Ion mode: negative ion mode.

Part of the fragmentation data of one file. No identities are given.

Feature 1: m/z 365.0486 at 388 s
[267.067,100] / [59.012,48] / [96.959,39] / [135.023,39] / [232.989,39] / [189.006,19] / [266.231,19] / [44.997,8]
[127.033,8] / [180.136,8] / [192.074,8] / [272.235,8]

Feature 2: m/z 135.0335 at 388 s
[92.022,100] / [65.012,37] / [66.010,22] / [93.030,9] / [64.002,4] / [78.035,4] / [90.001,4]

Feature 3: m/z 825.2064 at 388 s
[557.122,100] / [267.072,3]

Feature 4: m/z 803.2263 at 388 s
[267.074,100] / [535.146,7] / [228.810,2]

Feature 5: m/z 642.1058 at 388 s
[352.047,100] / [557.135,19] / [267.076,10] / [579.088,1] / [241.978,1] / [535.986,1]

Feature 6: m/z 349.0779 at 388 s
[135.028,100] / [267.074,73] / [59.009,1]

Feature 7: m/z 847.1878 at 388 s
[847.197,100] / [557.129,95] / [579.102,33] / [267.067,10] / [447.079,4] / [479.035,1] / [555.391,1] / [787.163,1]

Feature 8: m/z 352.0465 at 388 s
[135.028,100] / [267.071,71] / [61.985,20] / [157.008,3] / [158.012,2] / [268.074,1]

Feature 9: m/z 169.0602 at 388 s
[88.037,100] / [142.022,6] / [52.015,3] / [81.029,3] / [96.956,3]

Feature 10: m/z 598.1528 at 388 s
[61.987,100] / [226.001,2] / [302.022,2] / [429.998,2]

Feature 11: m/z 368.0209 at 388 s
[135.028,100] / [267.072,45] / [61.983,3] / [218.015,3] / [276.196,3] / [69.030,2]

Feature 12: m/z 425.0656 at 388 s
[232.995,100] / [267.074,30] / [135.030,28] / [113.022,15] / [59.014,10] / [69.032,10] / [59.008,5] / [69.029,5]
[135.023,5] / [108.024,4] / [339.181,4]

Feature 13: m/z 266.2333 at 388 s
[135.031,100] / [92.022,3] / [108.013,2]

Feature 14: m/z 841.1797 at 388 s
[841.189,100] / [573.101,54] / [267.065,6] / [352.053,3] / [557.106,3] / [692.569,3] / [838.473,3]

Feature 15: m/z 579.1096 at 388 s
[447.073,100] / [315.023,21] / [267.067,11] / [267.051,5] / [289.047,5] / [447.031,5] / [112.991,5] / [544.259,5]

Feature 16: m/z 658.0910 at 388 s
[352.042,100] / [267.065,24] / [557.119,24] / [557.155,24] / [526.029,12] / [557.096,6] / [349.082,5]

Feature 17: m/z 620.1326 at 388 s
[352.045,100] / [267.070,17] / [61.983,3] / [111.000,3] / [167.118,3] / [347.014,3] / [552.061,3]

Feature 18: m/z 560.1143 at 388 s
[61.988,100] / [59.011,9] / [267.074,4] / [159.027,4] / [254.053,4] / [453.259,4]

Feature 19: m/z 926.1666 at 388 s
[658.066,100] / [926.157,68] / [526.029,36] / [636.096,36] / [352.055,24] / [866.144,12] / [146.962,10] / [489.228,10]
[620.042,10] / [841.180,10] / [908.172,10]

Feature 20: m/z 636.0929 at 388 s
[636.100,100] / [267.067,16] / [368.014,16] / [504.038,16] / [574.092,8] / [190.053,3] / [365.030,3] / [384.136,3]
[486.027,3] / [546.034,3] / [603.121,3]

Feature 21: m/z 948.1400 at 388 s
[352.045,100] / [352.060,50] / [948.152,37] / [557.119,25] / [680.083,25] / [847.213,25] / [267.076,12] / [847.156,12]
[544.147,11] / [581.214,11] / [651.675,11] / [689.706,11] / [883.264,11]

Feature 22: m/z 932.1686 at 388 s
[932.167,100] / [352.042,44] / [664.087,35] / [872.212,11] / [352.016,6] / [532.057,6]

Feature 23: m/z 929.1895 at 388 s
[869.169,100] / [601.086,5] / [869.016,5] / [425.101,4] / [659.013,4] / [702.034,4] / [841.164,4]

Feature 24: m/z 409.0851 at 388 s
[59.011,100] / [157.012,50] / [267.072,50] / [108.021,21] / [247.936,21] / [364.079,21]

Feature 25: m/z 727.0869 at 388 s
[146.964,100] / [352.055,25] / [61.983,8] / [437.021,8] / [278.261,7] / [417.235,7] / [642.063,7]

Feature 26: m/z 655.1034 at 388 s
[557.132,100] / [595.085,49] / [267.062,36] / [463.036,36] / [557.109,36] / [330.994,12] / [387.004,12] / [523.044,12]
[557.085,12] / [573.101,12] / [352.042,10] / [441.068,10] / [562.852,10]

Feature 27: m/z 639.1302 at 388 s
[557.132,100] / [267.071,14] / [447.076,14] / [579.098,14] / [293.073,6] / [447.044,3] / [543.156,3] / [579.071,3]
[603.049,3] / [167.866,2]

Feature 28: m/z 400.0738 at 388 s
[61.987,100] / [45.991,2]

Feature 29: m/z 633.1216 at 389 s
[573.094,100] / [232.995,50] / [365.064,24] / [441.045,24] / [557.119,24] / [573.067,24] / [282.876,21] / [321.011,21]
[467.191,21]

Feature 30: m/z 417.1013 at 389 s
[61.985,100] / [267.067,2]

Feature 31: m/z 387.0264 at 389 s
[59.012,100] / [157.013,20] / [61.985,15] / [190.977,5] / [267.069,5] / [75.007,4] / [146.962,4] / [241.906,4]

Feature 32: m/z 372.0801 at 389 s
[61.986,100]

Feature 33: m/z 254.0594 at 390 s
[61.988,100]

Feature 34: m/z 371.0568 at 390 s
[61.989,100] / [59.014,82] / [157.014,64] / [223.031,5] / [239.015,5] / [182.919,2] / [122.955,1] / [154.048,1]
[215.080,1] / [226.979,1]

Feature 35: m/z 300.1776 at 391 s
[99.007,100] / [61.987,8] / [55.020,5] / [59.011,5] / [78.036,3]

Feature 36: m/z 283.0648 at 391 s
[151.021,100] / [59.013,26] / [135.030,26] / [61.989,18] / [59.010,9]

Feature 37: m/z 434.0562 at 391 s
[267.069,100] / [61.983,29] / [135.027,20] / [59.014,10] / [121.939,10] / [89.051,8] / [200.139,8] / [222.905,8]
[301.131,8]

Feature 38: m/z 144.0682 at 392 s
[88.037,100] / [61.987,15] / [57.978,4] / [89.382,4]

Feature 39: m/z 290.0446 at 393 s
[99.010,100] / [159.024,100] / [61.984,40] / [163.991,40] / [43.019,17] / [88.039,17] / [120.009,17] / [147.018,17]
[178.991,17]

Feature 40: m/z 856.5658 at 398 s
[856.575,100] / [683.497,41] / [726.531,8] / [129.019,6] / [405.265,3] / [838.582,3] / [129.009,2] / [418.460,2]
[324.267,1] / [576.832,1]

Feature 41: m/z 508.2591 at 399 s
[311.220,100] / [508.261,60] / [57.033,17] / [301.886,17] / [464.768,17]

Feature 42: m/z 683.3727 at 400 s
[683.365,100] / [583.364,94] / [99.007,22] / [61.991,6]

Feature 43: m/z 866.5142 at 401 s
[866.515,100] / [693.459,21] / [736.468,6] / [415.217,3] / [848.508,3] / [85.027,1] / [277.218,1] / [413.192,1]
[415.231,1] / [172.060,1]

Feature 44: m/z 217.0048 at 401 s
[59.015,100] / [156.984,5] / [111.024,2] / [114.973,2] / [127.030,2] / [129.027,2] / [173.022,2]

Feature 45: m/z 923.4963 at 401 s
[923.495,100] / [146.967,3] / [695.448,3] / [171.005,3] / [119.944,1] / [649.446,1]

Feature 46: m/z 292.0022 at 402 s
[72.992,100] / [61.982,49] / [183.070,49] / [227.981,49] / [229.022,49] / [145.921,43] / [220.163,43]

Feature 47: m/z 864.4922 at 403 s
[864.501,100] / [691.425,34] / [129.015,8] / [734.467,8] / [691.469,6] / [846.487,6] / [413.207,3] / [758.710,3]
[660.877,2] / [730.897,2] / [820.825,2]

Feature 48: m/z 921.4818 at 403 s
[921.492,100] / [129.975,4] / [665.103,4] / [841.742,4] / [918.560,4]

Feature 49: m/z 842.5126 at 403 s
[842.519,100] / [669.438,50] / [712.489,9] / [129.014,5] / [415.225,4] / [669.398,4] / [129.009,2] / [409.246,2]
[824.474,2] / [155.990,2] / [710.255,2]

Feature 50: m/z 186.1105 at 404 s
[114.024,100] / [42.002,7] / [59.014,3] / [71.013,2] / [139.890,2] / [43.019,1]

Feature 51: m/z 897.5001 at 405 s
[897.493,100] / [146.965,7] / [78.959,4] / [669.441,4] / [739.479,4] / [617.843,2] / [853.809,2]

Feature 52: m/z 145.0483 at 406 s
[108.021,100] / [60.991,49] / [81.031,43] / [87.008,43]

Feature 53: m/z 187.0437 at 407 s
[115.016,100] / [42.998,13] / [71.011,2] / [61.985,1]

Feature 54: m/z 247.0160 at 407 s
[89.024,100] / [89.019,33] / [184.972,33] / [43.017,24] / [59.014,24] / [140.983,16] / [175.080,16] / [186.990,16]
[113.001,8] / [177.998,8] / [53.036,7] / [75.007,7] / [130.994,7] / [150.964,7] / [198.995,7]

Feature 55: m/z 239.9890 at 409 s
[61.988,100] / [111.019,43] / [224.027,9] / [42.000,5] / [59.014,4] / [75.994,4] / [59.010,2] / [108.935,2]
[223.026,2]

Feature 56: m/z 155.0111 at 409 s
[59.011,100] / [111.020,8] / [41.999,7] / [76.966,7] / [66.007,1] / [76.964,1]

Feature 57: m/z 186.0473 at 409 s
[61.988,100] / [59.012,67] / [59.010,33] / [139.894,33]

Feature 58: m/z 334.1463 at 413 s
[59.011,100] / [89.020,45] / [61.985,14] / [71.013,14] / [71.008,11] / [140.104,5] / [184.091,3] / [248.966,3]
[56.999,2] / [83.013,2] / [132.005,2] / [180.010,2] / [233.919,2]

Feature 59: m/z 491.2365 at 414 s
[152.992,100] / [136.964,15] / [433.248,15] / [491.244,15] / [59.011,4] / [171.002,4] / [426.896,3]

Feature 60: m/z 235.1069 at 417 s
[59.011,100] / [61.988,75] / [142.999,49] / [178.095,49] / [84.974,24] / [108.022,24] / [119.010,24] / [123.062,24]
[147.004,24] / [207.132,24] / [89.023,20] / [148.970,20] / [163.108,20]
